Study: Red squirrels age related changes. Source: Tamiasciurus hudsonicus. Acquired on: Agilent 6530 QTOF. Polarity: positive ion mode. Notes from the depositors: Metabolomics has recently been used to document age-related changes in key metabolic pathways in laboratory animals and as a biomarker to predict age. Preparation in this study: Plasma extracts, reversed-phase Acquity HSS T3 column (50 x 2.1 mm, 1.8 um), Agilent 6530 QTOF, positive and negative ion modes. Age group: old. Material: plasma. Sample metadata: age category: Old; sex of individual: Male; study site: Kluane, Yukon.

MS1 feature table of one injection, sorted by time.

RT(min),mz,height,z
21.73,509.322,4.7e3,1
21.73,379.247,4.6e3,-
21.73,500.285,4.0e3,1
21.73,466.300,3.2e3,-
21.74,232.169,4.9e3,-
21.74,349.231,3.0e3,-
21.74,374.240,2.9e3,-
21.75,389.304,1.3e4,-
21.75,371.293,1.2e4,-
21.75,239.165,6.5e3,-
21.75,425.236,3.5e3,-
21.75,835.602,3.2e3,1
21.75,101.965,2.8e3,-
21.76,476.278,1.1e4,-
21.76,372.301,4.3e3,-
21.76,261.147,3.6e3,-
21.76,184.986,1.8e4,-
21.76,445.312,8.4e3,1
21.76,145.954,8.0e3,1
21.76,129.980,2.8e3,-
21.76,440.358,2.7e3,-
21.77,186.981,6.9e3,1
21.77,142.982,2.8e3,-
21.78,322.270,1.2e4,-
21.78,140.994,6.5e3,-
21.78,116.986,6.3e3,-
21.78,282.278,5.8e3,-
21.78,323.239,4.7e3,-
21.78,347.225,3.8e3,-
21.78,249.184,3.0e3,-
21.78,341.216,2.7e3,-
21.79,111.117,1.7e4,1
21.79,287.221,1.0e4,1
21.79,304.247,7.8e3,-
21.79,397.239,3.0e3,-
21.79,595.415,3.0e3,-
21.79,168.098,3.0e3,-
21.80,99.969,7.2e3,-
21.80,427.286,6.0e3,-
21.81,655.382,1.1e4,1
21.81,415.283,1.7e4,1
21.81,357.279,1.6e4,1
21.81,489.342,6.4e3,-
21.81,305.240,5.6e3,-
21.81,633.399,2.7e3,-
21.82,293.213,9.2e3,-
21.83,290.639,1.8e4,2
21.83,402.238,1.3e4,-
21.83,245.150,1.1e4,1
21.83,307.123,9.9e3,1
21.83,140.583,6.5e3,-
21.83,318.154,6.1e3,-
21.83,355.183,4.9e3,-
21.83,264.263,4.6e3,-
21.83,338.176,4.6e3,-
21.83,338.259,4.0e3,-
21.83,430.389,3.5e3,-
21.83,622.270,3.4e3,-
21.83,367.229,3.4e3,-
21.83,467.314,3.2e3,-
21.83,677.430,3.0e3,1
21.83,298.625,2.9e3,-
21.83,223.168,2.7e3,-
21.83,277.207,2.7e3,-
21.84,361.237,9.6e3,-
21.84,263.235,9.1e3,-
21.84,271.159,7.6e3,-
21.84,474.264,7.1e3,-
21.84,326.166,6.4e3,-
21.84,528.306,6.3e3,-
21.84,318.150,6.2e3,-
21.84,523.268,6.0e3,-
21.84,480.335,5.9e3,-
21.84,286.135,5.8e3,-
21.84,201.184,5.3e3,-
21.84,313.142,4.4e3,-
21.84,362.245,4.3e3,-
21.84,369.383,4.2e3,1
21.84,161.097,4.1e3,-
21.84,74.097,4.0e3,-
21.84,443.280,3.7e3,-
21.84,80.948,3.4e3,-
21.84,283.244,3.0e3,-
21.84,528.403,2.8e3,-
21.84,301.135,2.7e3,-
21.85,394.210,1.4e4,-
21.85,307.226,1.1e4,-
21.85,506.325,8.5e3,1
21.85,533.365,4.2e3,-
21.85,342.263,3.4e3,-
21.85,284.152,2.7e3,-
21.86,473.363,1.6e4,1
21.86,455.352,1.4e4,1
21.86,535.340,1.4e4,1
21.86,491.374,1.2e4,1
21.86,407.186,1.2e4,1
21.86,529.320,7.1e3,1
21.86,549.298,5.1e3,1
21.86,308.225,3.1e3,-
21.86,500.280,1.8e4,-
